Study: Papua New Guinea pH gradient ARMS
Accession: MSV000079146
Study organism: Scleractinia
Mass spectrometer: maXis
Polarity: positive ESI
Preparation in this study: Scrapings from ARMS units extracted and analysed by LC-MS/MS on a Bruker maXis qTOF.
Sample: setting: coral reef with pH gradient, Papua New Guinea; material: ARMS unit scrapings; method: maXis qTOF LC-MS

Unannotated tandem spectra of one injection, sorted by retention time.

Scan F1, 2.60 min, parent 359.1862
[{155.0841, 388}|{157.0765, 394}|{159.0824, 255}|{167.0804, 291}|{185.0749, 310}|{240.1202, 242}|{254.1329, 301}|{282.1247, 999}|{300.1343, 259}|{359.1880, 294}]

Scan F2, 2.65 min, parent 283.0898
[{110.0734, 225}|{136.0621, 999}|{137.0441, 155}|{194.9964, 176}|{201.0425, 184}|{223.0900, 173}|{231.1214, 190}|{262.9320, 170}|{271.9267, 179}|{275.1292, 170}]

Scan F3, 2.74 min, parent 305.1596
[{113.1111, 165}|{127.1236, 171}|{129.1420, 201}|{147.0119, 201}|{170.1059, 160}|{185.0549, 207}|{196.0313, 207}|{242.0485, 199}|{244.1025, 190}|{305.1587, 999}]

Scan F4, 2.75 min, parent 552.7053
[{107.9641, 177}|{136.0634, 999}|{148.0649, 179}|{330.1512, 179}|{332.0814, 179}|{352.0884, 161}|{425.0663, 229}|{441.4656, 171}|{463.8928, 163}|{472.2543, 169}]

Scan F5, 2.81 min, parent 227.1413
[{101.9495, 328}|{110.9709, 199}|{125.0721, 507}|{130.9396, 252}|{136.1104, 255}|{155.1265, 202}|{166.1271, 214}|{170.0672, 999}|{171.0688, 300}|{191.0067, 195}]

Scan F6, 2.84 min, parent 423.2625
[{116.0724, 166}|{126.0558, 248}|{167.1215, 131}|{183.1498, 183}|{195.1136, 143}|{212.1346, 117}|{213.1240, 999}|{214.1336, 107}|{310.1778, 235}|{311.1826, 225}]

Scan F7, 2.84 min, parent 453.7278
[{129.1016, 332}|{130.1053, 165}|{187.1432, 999}|{188.1499, 259}|{216.1415, 192}|{258.1518, 373}|{259.0887, 351}|{265.1371, 167}|{305.1837, 378}|{347.0280, 181}]

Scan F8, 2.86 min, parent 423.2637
[{98.0582, 105}|{116.0701, 162}|{183.1500, 302}|{195.1163, 103}|{211.1461, 145}|{213.1228, 999}|{229.0294, 105}|{306.8840, 102}|{310.1793, 143}|{312.1802, 112}]

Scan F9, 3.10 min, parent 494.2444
[{131.0825, 509}|{157.0968, 889}|{185.0917, 647}|{228.1337, 414}|{250.1178, 999}|{327.9424, 233}|{372.1867, 264}|{402.1994, 414}|{450.7218, 380}|{451.2268, 310}]

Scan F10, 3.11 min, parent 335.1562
[{131.0822, 711}|{157.0956, 534}|{158.0928, 280}|{167.0854, 301}|{195.0465, 301}|{228.1359, 999}|{296.1511, 353}|{309.1542, 792}|{311.1523, 362}|{325.6543, 284}]

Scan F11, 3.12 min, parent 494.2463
[{131.0824, 279}|{157.0978, 999}|{158.0944, 193}|{185.0938, 888}|{186.0959, 207}|{228.1341, 514}|{250.1167, 602}|{402.2035, 313}|{450.7233, 447}|{451.2262, 274}]

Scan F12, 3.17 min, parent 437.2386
[{145.0127, 82}|{147.1100, 85}|{171.0496, 88}|{243.8852, 100}|{247.8452, 88}|{289.1445, 85}|{314.2102, 92}|{322.9554, 89}|{409.1992, 82}|{437.2373, 999}]

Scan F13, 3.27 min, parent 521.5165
[{127.0273, 756}|{129.1016, 756}|{216.9149, 743}|{252.1057, 884}|{266.0582, 717}|{318.0745, 884}|{339.8994, 999}|{345.1849, 768}|{347.1771, 807}|{394.0287, 704}]

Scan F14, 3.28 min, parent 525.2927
[{101.1019, 101}|{102.1009, 104}|{115.0477, 99}|{191.1306, 99}|{199.1817, 99}|{273.8434, 134}|{387.8742, 138}|{482.2807, 120}|{485.2485, 101}|{525.2850, 999}]

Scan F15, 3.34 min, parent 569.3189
[{129.1014, 999}|{224.8738, 859}|{237.9204, 859}|{258.0649, 964}|{273.1124, 999}|{380.3926, 946}|{490.0514, 999}|{566.2458, 876}|{567.2626, 876}|{567.3243, 946}]

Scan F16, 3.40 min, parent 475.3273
[{113.0881, 153}|{129.1081, 187}|{216.0864, 158}|{228.9213, 158}|{243.1166, 150}|{304.8691, 171}|{305.1194, 153}|{367.1376, 185}|{369.9435, 187}|{475.3261, 999}]

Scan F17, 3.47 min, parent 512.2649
[{260.1406, 119}|{261.1489, 63}|{278.1521, 166}|{352.1958, 54}|{369.2042, 999}|{370.2036, 316}|{370.3912, 50}|{371.2023, 80}|{415.2065, 58}|{448.1610, 67}]

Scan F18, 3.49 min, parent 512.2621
[{125.0700, 208}|{169.1005, 201}|{260.1412, 215}|{342.8003, 219}|{358.8616, 194}|{369.2040, 999}|{370.2114, 451}|{397.1912, 371}|{452.3499, 201}|{509.2509, 225}]

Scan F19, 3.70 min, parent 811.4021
[{107.9726, 227}|{429.1782, 378}|{440.2589, 190}|{574.9542, 207}|{583.2542, 568}|{584.2640, 411}|{668.3535, 287}|{696.3373, 999}|{697.3306, 374}|{698.3411, 197}]

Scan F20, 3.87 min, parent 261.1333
[{105.0696, 249}|{114.0263, 260}|{127.0321, 744}|{128.0412, 999}|{136.1161, 177}|{139.0359, 206}|{141.0501, 421}|{142.0500, 215}|{167.0228, 183}|{185.0433, 298}]

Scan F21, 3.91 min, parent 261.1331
[{103.0536, 208}|{127.0311, 446}|{128.0402, 999}|{129.0444, 280}|{141.0476, 803}|{156.0615, 190}|{167.0265, 122}|{186.1316, 120}|{202.0688, 307}|{253.9799, 124}]

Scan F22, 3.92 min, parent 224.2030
[{101.9491, 392}|{110.1006, 115}|{142.9770, 177}|{151.1396, 123}|{206.1998, 120}|{208.2140, 120}|{210.1826, 179}|{220.0006, 121}|{222.1904, 121}|{224.2014, 999}]

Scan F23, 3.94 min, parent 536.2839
[{127.0369, 130}|{170.0931, 181}|{170.1113, 146}|{202.0659, 999}|{213.0572, 139}|{426.2246, 149}|{456.2396, 149}|{471.9175, 132}|{518.2661, 388}|{519.2737, 149}]

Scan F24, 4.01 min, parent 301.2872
[{107.0894, 88}|{111.1137, 86}|{156.1710, 91}|{158.1847, 115}|{224.2379, 999}|{225.2426, 360}|{241.2601, 78}|{242.2720, 194}|{287.9414, 83}|{290.2254, 86}]

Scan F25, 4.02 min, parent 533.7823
[{169.1006, 196}|{202.0624, 297}|{205.0953, 231}|{302.1500, 626}|{303.1492, 297}|{407.7596, 196}|{416.8803, 182}|{518.2650, 999}|{519.2673, 271}|{532.2418, 315}]

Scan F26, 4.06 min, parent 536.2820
[{127.0334, 167}|{202.0643, 999}|{203.0770, 143}|{225.0441, 88}|{355.1647, 95}|{371.3681, 85}|{501.2599, 98}|{518.2743, 295}|{519.2692, 225}|{536.2830, 130}]

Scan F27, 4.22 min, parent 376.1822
[{91.0533, 306}|{105.0713, 280}|{117.0701, 393}|{119.0859, 312}|{121.1024, 271}|{133.1013, 300}|{145.1016, 479}|{204.1746, 999}|{218.1918, 404}|{278.2079, 355}]

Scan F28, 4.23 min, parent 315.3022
[{122.0988, 166}|{130.0758, 153}|{135.1195, 166}|{138.1226, 181}|{159.1230, 148}|{177.1522, 145}|{238.2520, 999}|{239.2575, 155}|{294.8887, 148}|{303.9453, 148}]

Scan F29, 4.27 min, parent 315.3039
[{86.0955, 69}|{155.0792, 37}|{157.1032, 38}|{170.1906, 117}|{181.0350, 37}|{238.2526, 999}|{238.8053, 45}|{239.2546, 123}|{256.2812, 43}|{298.2664, 65}]

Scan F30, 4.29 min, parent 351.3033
[{124.1112, 347}|{136.1092, 107}|{154.9676, 111}|{190.1684, 107}|{198.9425, 122}|{217.1078, 119}|{274.2542, 999}|{291.2849, 195}|{303.2024, 127}|{351.3065, 107}]

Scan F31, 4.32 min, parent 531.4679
[{98.0956, 895}|{112.1114, 462}|{115.1235, 641}|{141.1382, 563}|{198.1971, 422}|{275.2489, 712}|{334.2733, 999}|{335.2773, 327}|{346.2726, 489}|{387.3046, 378}]

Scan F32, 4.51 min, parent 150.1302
[{93.0542, 55}|{103.0584, 70}|{105.0540, 64}|{106.0641, 63}|{120.0803, 136}|{123.0948, 64}|{134.0967, 756}|{135.1040, 999}|{136.1081, 169}|{150.1268, 223}]

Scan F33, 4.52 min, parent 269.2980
[{96.0849, 171}|{96.9374, 145}|{98.0949, 137}|{114.9175, 134}|{123.0153, 203}|{152.9653, 219}|{222.9414, 137}|{252.1372, 145}|{252.2683, 999}|{253.2735, 261}]

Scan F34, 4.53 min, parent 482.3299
[{120.0665, 85}|{188.9195, 123}|{208.1705, 85}|{251.1302, 108}|{337.1311, 105}|{354.8728, 105}|{393.2270, 114}|{402.8034, 93}|{435.2593, 105}|{482.3256, 999}]

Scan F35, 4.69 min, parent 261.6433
[{127.0721, 944}|{134.0435, 999}|{146.1171, 971}|{154.0352, 958}|{171.1302, 944}|{176.0835, 958}|{208.9463, 848}|{220.9400, 916}|{231.1576, 903}|{235.1261, 835}]

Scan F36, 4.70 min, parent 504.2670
[{98.0968, 55}|{147.1075, 61}|{174.0323, 59}|{209.1305, 59}|{304.1289, 53}|{344.8777, 57}|{392.3274, 53}|{487.3283, 55}|{488.2613, 52}|{504.2649, 999}]

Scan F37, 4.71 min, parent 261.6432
[{108.0863, 737}|{116.0767, 702}|{147.1232, 678}|{161.0809, 844}|{198.9560, 714}|{198.9794, 988}|{221.2182, 678}|{226.1203, 749}|{228.7645, 761}|{253.1418, 999}]

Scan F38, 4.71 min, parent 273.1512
[{125.0944, 757}|{203.0964, 766}|{206.1196, 718}|{213.1560, 737}|{215.1247, 699}|{216.1036, 747}|{226.1224, 757}|{244.1338, 999}|{270.1050, 708}|{271.1889, 951}]

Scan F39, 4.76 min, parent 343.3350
[{144.0940, 76}|{177.1654, 75}|{190.9244, 76}|{198.2200, 139}|{199.2359, 66}|{249.0907, 64}|{266.2833, 999}|{266.3184, 62}|{267.2862, 190}|{285.2930, 73}]

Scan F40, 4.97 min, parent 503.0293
[{131.0740, 208}|{172.0994, 366}|{197.9700, 230}|{221.9871, 215}|{223.9902, 208}|{251.0156, 868}|{252.0224, 251}|{253.0164, 999}|{277.0239, 240}|{428.9423, 262}]

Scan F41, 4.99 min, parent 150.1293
[{64.8862, 43}|{91.0566, 46}|{93.0694, 44}|{120.0797, 206}|{121.0803, 75}|{132.0806, 47}|{134.0957, 566}|{135.1042, 999}|{136.1070, 124}|{150.1265, 135}]

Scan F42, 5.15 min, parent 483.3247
[{126.0581, 60}|{162.1299, 64}|{233.1369, 63}|{265.2066, 61}|{330.9194, 67}|{365.2389, 121}|{408.2876, 108}|{410.3039, 66}|{465.3021, 77}|{483.3238, 999}]

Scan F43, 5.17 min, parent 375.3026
[{146.0932, 192}|{148.1147, 202}|{164.1438, 282}|{190.1607, 269}|{193.1707, 232}|{203.1659, 159}|{332.2580, 649}|{358.2737, 999}|{359.2770, 260}|{375.3008, 893}]

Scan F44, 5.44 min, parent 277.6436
[{99.9963, 999}|{104.1098, 623}|{148.0048, 694}|{161.1328, 787}|{166.0878, 705}|{194.9400, 694}|{207.9928, 717}|{212.9467, 976}|{227.0134, 905}|{260.1159, 717}]

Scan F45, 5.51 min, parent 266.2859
[{121.0192, 146}|{121.0981, 163}|{122.9292, 170}|{134.9415, 149}|{154.9416, 198}|{160.9609, 198}|{184.9550, 153}|{207.0322, 257}|{210.9651, 163}|{266.2884, 999}]

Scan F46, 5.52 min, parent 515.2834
[{139.0122, 164}|{175.1448, 121}|{184.0736, 999}|{211.1444, 127}|{236.1437, 113}|{258.1037, 123}|{283.2222, 115}|{342.9258, 117}|{402.9194, 123}|{493.8173, 113}]

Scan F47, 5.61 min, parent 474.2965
[{101.9501, 207}|{104.1065, 999}|{105.1095, 262}|{166.0605, 221}|{184.0726, 527}|{277.0141, 211}|{324.2444, 214}|{384.0037, 245}|{407.2090, 251}|{415.2216, 455}]

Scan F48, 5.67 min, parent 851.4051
[{295.9427, 129}|{315.1677, 142}|{437.1940, 999}|{437.2520, 150}|{438.1936, 376}|{438.2449, 142}|{438.3778, 179}|{440.8861, 155}|{480.8394, 147}|{660.9498, 171}]

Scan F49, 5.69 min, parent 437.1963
[{142.9397, 95}|{146.1030, 74}|{179.1366, 95}|{186.1263, 78}|{204.9330, 103}|{234.1815, 92}|{275.9753, 81}|{303.1164, 92}|{435.3310, 72}|{437.1956, 999}]

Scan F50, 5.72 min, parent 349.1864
[{90.0891, 136}|{132.9286, 136}|{149.0987, 142}|{185.0689, 161}|{217.0881, 144}|{234.9313, 161}|{238.8797, 147}|{251.1904, 142}|{287.1653, 133}|{349.1817, 999}]

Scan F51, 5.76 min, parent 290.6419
[{124.9994, 308}|{130.9980, 261}|{162.9470, 348}|{180.9587, 250}|{181.0242, 352}|{184.0729, 999}|{192.9577, 225}|{193.0560, 221}|{228.9809, 216}|{240.0999, 329}]

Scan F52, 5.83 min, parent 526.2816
[{123.1160, 358}|{155.0109, 576}|{168.0791, 999}|{173.0224, 667}|{184.0712, 430}|{207.2106, 517}|{217.1963, 356}|{235.2048, 568}|{309.2406, 386}|{341.2662, 384}]

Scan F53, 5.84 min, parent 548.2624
[{125.0042, 118}|{176.9923, 174}|{194.9984, 117}|{207.9995, 238}|{322.0948, 122}|{381.2602, 134}|{417.2507, 125}|{443.2197, 132}|{461.2244, 999}|{462.2339, 202}]

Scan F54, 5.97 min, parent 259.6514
[{104.1050, 677}|{112.9891, 346}|{154.8293, 331}|{180.9581, 393}|{180.9817, 365}|{184.0749, 999}|{205.0752, 303}|{210.9699, 393}|{228.9764, 502}|{236.9812, 478}]

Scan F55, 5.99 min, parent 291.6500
[{104.1055, 332}|{105.0671, 220}|{112.9908, 203}|{119.0835, 244}|{124.9991, 595}|{162.9464, 499}|{180.9569, 406}|{181.0260, 334}|{184.0743, 999}|{240.0994, 619}]

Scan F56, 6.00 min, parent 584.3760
[{81.9350, 77}|{104.1065, 999}|{105.1084, 85}|{107.9664, 70}|{124.9998, 95}|{184.0746, 219}|{198.0878, 71}|{245.0273, 60}|{547.2881, 80}|{584.3697, 398}]

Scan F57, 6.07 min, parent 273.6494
[{104.1080, 451}|{112.9897, 430}|{124.9982, 780}|{150.9632, 337}|{162.9481, 456}|{184.0713, 999}|{192.9566, 346}|{210.9650, 364}|{240.0994, 548}|{244.0281, 408}]

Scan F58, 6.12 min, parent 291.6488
[{104.1080, 677}|{121.1044, 327}|{136.9274, 703}|{154.0154, 322}|{162.9513, 645}|{183.8251, 296}|{184.0736, 999}|{205.9080, 291}|{210.9703, 314}|{247.0122, 296}]

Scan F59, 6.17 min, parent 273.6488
[{99.9845, 256}|{104.1087, 389}|{149.0160, 177}|{158.0400, 230}|{180.9595, 304}|{184.0720, 999}|{185.0797, 221}|{194.9466, 180}|{210.9744, 312}|{226.0188, 221}]

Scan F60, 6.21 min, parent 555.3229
[{104.1059, 201}|{168.0788, 239}|{184.0734, 326}|{233.0941, 265}|{239.2487, 182}|{274.1168, 185}|{289.1519, 999}|{304.9105, 182}|{332.3213, 274}|{496.2747, 290}]

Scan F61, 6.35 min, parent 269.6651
[{98.9859, 558}|{104.1070, 999}|{112.9913, 782}|{149.0354, 583}|{150.0501, 516}|{181.9762, 533}|{184.0739, 899}|{236.9760, 575}|{249.1157, 616}|{261.1563, 633}]

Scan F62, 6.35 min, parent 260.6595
[{104.1068, 999}|{112.9905, 377}|{131.0015, 233}|{136.9310, 438}|{162.9469, 446}|{180.9586, 449}|{184.0753, 959}|{192.9577, 472}|{198.9676, 357}|{210.9666, 230}]

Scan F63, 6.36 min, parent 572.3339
[{104.1069, 308}|{184.0667, 28}|{423.2223, 80}|{424.2302, 43}|{445.2679, 999}|{446.2704, 166}|{447.2740, 41}|{467.2538, 31}|{504.3417, 534}|{505.3434, 179}]

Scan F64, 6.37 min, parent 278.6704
[{104.1059, 742}|{112.9913, 442}|{131.0025, 362}|{136.9277, 325}|{154.9400, 298}|{162.9469, 344}|{184.0733, 999}|{192.9566, 296}|{210.9660, 355}|{254.9973, 341}]

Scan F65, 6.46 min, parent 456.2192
[{148.0053, 52}|{194.9407, 31}|{239.1900, 31}|{387.1687, 32}|{432.2166, 52}|{435.2107, 30}|{436.1947, 34}|{438.0478, 31}|{454.1924, 42}|{456.2141, 999}]

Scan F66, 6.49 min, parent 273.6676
[{104.1066, 382}|{112.9891, 252}|{121.0213, 198}|{136.9322, 340}|{162.9529, 200}|{180.9588, 220}|{184.0708, 999}|{192.9569, 351}|{254.9820, 239}|{258.0381, 241}]

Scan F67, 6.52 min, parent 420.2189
[{104.1056, 133}|{157.0512, 111}|{158.9775, 96}|{198.1160, 113}|{207.0667, 123}|{277.0077, 102}|{291.2197, 107}|{305.1506, 94}|{321.1450, 123}|{420.2170, 999}]

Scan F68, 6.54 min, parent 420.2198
[{120.9644, 522}|{146.9838, 999}|{196.9046, 226}|{203.0437, 544}|{221.0550, 936}|{223.0572, 255}|{316.1534, 222}|{316.9323, 218}|{321.1406, 510}|{328.2306, 255}]

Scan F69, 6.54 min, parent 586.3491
[{104.1074, 302}|{126.0861, 85}|{200.1349, 86}|{226.9439, 81}|{437.2435, 132}|{459.2847, 999}|{460.1801, 85}|{460.2826, 319}|{518.3545, 445}|{519.3649, 167}]

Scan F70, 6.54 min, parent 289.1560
[{104.1066, 999}|{112.9911, 303}|{131.0006, 277}|{136.9332, 460}|{154.9434, 412}|{162.9469, 532}|{180.9578, 445}|{184.0737, 353}|{210.9663, 465}|{222.9952, 371}]

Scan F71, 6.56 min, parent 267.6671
[{104.1070, 999}|{118.9174, 196}|{125.0029, 270}|{162.9464, 275}|{180.9569, 267}|{184.0741, 444}|{192.9577, 395}|{198.9678, 245}|{210.9679, 373}|{254.9945, 261}]

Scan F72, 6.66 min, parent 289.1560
[{104.1061, 327}|{112.9903, 322}|{118.9193, 653}|{130.0262, 312}|{135.1063, 331}|{136.9312, 552}|{162.9466, 999}|{180.9601, 596}|{184.0744, 980}|{210.9677, 619}]

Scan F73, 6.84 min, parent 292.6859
[{104.1070, 999}|{158.0353, 379}|{162.9483, 391}|{167.0417, 426}|{184.0730, 628}|{208.0012, 371}|{236.9873, 336}|{240.0283, 450}|{273.0100, 363}|{275.1769, 292}]

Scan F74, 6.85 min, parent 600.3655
[{104.1071, 666}|{240.9819, 139}|{395.2222, 132}|{451.2568, 228}|{473.2983, 999}|{474.3015, 314}|{498.2675, 141}|{532.3741, 782}|{533.3702, 339}|{534.3751, 130}]

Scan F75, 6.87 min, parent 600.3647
[{104.1074, 327}|{107.9688, 189}|{259.9976, 172}|{262.9195, 166}|{330.9126, 192}|{379.8589, 181}|{473.2964, 999}|{474.2992, 240}|{532.3773, 708}|{533.3741, 282}]

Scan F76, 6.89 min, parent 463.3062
[{135.1154, 105}|{166.0509, 101}|{177.1211, 101}|{253.2075, 99}|{289.0782, 101}|{325.8890, 122}|{337.1609, 122}|{416.1790, 126}|{433.2357, 107}|{463.3030, 999}]

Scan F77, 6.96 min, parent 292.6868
[{104.1071, 400}|{112.9923, 338}|{136.9310, 229}|{162.9472, 263}|{184.0736, 999}|{192.9582, 313}|{210.9717, 223}|{228.9795, 366}|{236.9806, 234}|{254.9970, 302}]

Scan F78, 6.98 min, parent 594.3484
[{104.1067, 999}|{144.9338, 153}|{198.9656, 155}|{292.2394, 160}|{451.2501, 201}|{489.2484, 231}|{492.3837, 191}|{572.3612, 180}|{591.3854, 158}|{594.3453, 216}]

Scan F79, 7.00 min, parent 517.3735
[{104.1120, 103}|{107.9729, 119}|{219.1430, 126}|{236.9176, 121}|{359.2550, 99}|{367.3307, 106}|{459.2923, 168}|{473.3123, 105}|{483.3580, 110}|{517.3719, 999}]

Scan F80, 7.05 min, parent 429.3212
[{131.0628, 42}|{158.9675, 43}|{188.0563, 48}|{246.9191, 40}|{326.8949, 41}|{331.1183, 52}|{369.2893, 42}|{383.8832, 41}|{415.2689, 38}|{429.3197, 999}]

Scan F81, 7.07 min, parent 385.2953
[{107.0461, 95}|{159.1180, 91}|{172.1107, 90}|{195.1772, 76}|{282.3202, 111}|{283.3159, 80}|{287.1314, 106}|{318.7066, 80}|{324.3250, 85}|{385.2904, 999}]

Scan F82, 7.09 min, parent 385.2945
[{98.0989, 175}|{109.1005, 152}|{113.0965, 166}|{171.0628, 149}|{217.9274, 164}|{231.9059, 172}|{283.3133, 166}|{337.2519, 140}|{382.1420, 122}|{385.2959, 999}]

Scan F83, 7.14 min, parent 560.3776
[{104.1076, 730}|{288.9119, 360}|{367.6919, 185}|{499.3105, 302}|{500.3217, 179}|{501.2954, 999}|{502.2975, 146}|{503.3042, 214}|{503.3096, 271}|{560.3732, 161}]

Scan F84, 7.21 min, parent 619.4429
[{104.1067, 128}|{109.1004, 145}|{134.9945, 118}|{158.9647, 111}|{262.9266, 114}|{263.1218, 114}|{279.1112, 116}|{373.2805, 114}|{616.4706, 126}|{619.4395, 999}]

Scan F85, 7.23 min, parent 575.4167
[{146.9819, 298}|{158.9599, 126}|{171.0706, 144}|{184.0749, 172}|{260.2087, 130}|{369.3303, 161}|{471.3000, 144}|{515.3148, 207}|{517.3085, 126}|{575.4167, 999}]

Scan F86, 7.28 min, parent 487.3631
[{124.0085, 78}|{211.0376, 87}|{220.9434, 68}|{239.0828, 83}|{243.1247, 67}|{283.9503, 74}|{285.1084, 68}|{313.3188, 105}|{484.3289, 82}|{487.3621, 999}]

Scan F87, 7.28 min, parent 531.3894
[{176.9924, 91}|{226.9563, 77}|{236.1439, 84}|{236.9305, 162}|{262.9332, 84}|{320.8029, 77}|{416.3036, 69}|{473.3005, 172}|{474.2918, 110}|{531.3903, 999}]

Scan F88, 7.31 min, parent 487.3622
[{104.1119, 97}|{204.9418, 97}|{220.9360, 96}|{261.1474, 69}|{287.1758, 66}|{307.2301, 84}|{368.8997, 69}|{383.1860, 77}|{437.1042, 82}|{487.3620, 999}]

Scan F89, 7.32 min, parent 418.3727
[{120.0886, 101}|{130.9946, 103}|{131.0539, 97}|{153.0838, 101}|{188.9227, 93}|{194.0975, 139}|{282.3171, 999}|{283.3219, 207}|{355.1061, 101}|{418.3708, 121}]

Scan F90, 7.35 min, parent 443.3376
[{168.9426, 181}|{194.9380, 138}|{261.1316, 161}|{268.2146, 120}|{286.9390, 125}|{310.1734, 133}|{383.3058, 135}|{425.2022, 143}|{441.2666, 128}|{443.3361, 999}]

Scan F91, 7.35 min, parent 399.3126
[{113.0985, 854}|{192.9149, 710}|{194.9376, 826}|{205.0381, 768}|{209.1766, 753}|{267.0815, 695}|{295.1005, 724}|{311.3031, 999}|{355.1352, 738}|{358.1531, 753}]

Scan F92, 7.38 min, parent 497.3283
[{104.1034, 165}|{158.9652, 295}|{226.9468, 239}|{265.1885, 158}|{327.1568, 137}|{360.1555, 147}|{435.3030, 147}|{455.1814, 140}|{456.3073, 150}|{497.3228, 999}]

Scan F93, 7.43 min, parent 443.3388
[{134.9995, 145}|{165.1644, 137}|{167.0394, 140}|{230.1336, 224}|{236.9215, 155}|{236.9675, 169}|{295.6929, 150}|{352.8743, 148}|{369.1763, 169}|{443.3353, 999}]

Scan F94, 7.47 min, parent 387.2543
[{107.0841, 77}|{140.0471, 75}|{211.0593, 77}|{340.7289, 74}|{341.1787, 999}|{342.1852, 121}|{349.1971, 78}|{359.1875, 107}|{377.2130, 73}|{387.2516, 151}]

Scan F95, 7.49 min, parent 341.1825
[{119.0178, 195}|{165.0222, 193}|{183.0353, 248}|{193.1308, 187}|{197.0519, 187}|{207.0638, 195}|{233.0852, 189}|{251.0983, 193}|{267.1404, 263}|{341.1795, 999}]

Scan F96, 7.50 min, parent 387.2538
[{135.1173, 96}|{147.1126, 82}|{194.0501, 82}|{211.0791, 93}|{229.0659, 82}|{255.0786, 88}|{324.3300, 110}|{341.1801, 999}|{342.1884, 272}|{359.1888, 226}]

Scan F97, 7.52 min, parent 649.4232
[{107.9642, 125}|{200.9690, 134}|{226.9453, 152}|{327.2108, 145}|{341.1770, 141}|{344.1979, 112}|{347.1961, 999}|{348.2045, 117}|{349.1992, 136}|{429.1588, 128}]

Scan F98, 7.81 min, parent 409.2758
[{140.9387, 75}|{161.1375, 114}|{236.9209, 69}|{242.1818, 86}|{281.1664, 100}|{285.1717, 72}|{293.2094, 70}|{349.1411, 111}|{379.2176, 75}|{409.2726, 999}]

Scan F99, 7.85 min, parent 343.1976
[{119.0134, 249}|{135.0108, 206}|{149.0281, 215}|{179.0752, 226}|{183.0316, 318}|{205.0573, 235}|{211.0660, 218}|{223.0693, 333}|{229.0778, 251}|{343.1942, 999}]

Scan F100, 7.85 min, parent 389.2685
[{121.0324, 138}|{123.1169, 144}|{187.1457, 140}|{232.0847, 128}|{249.1096, 126}|{343.1946, 999}|{344.1945, 529}|{349.2154, 148}|{361.2049, 521}|{362.2143, 182}]
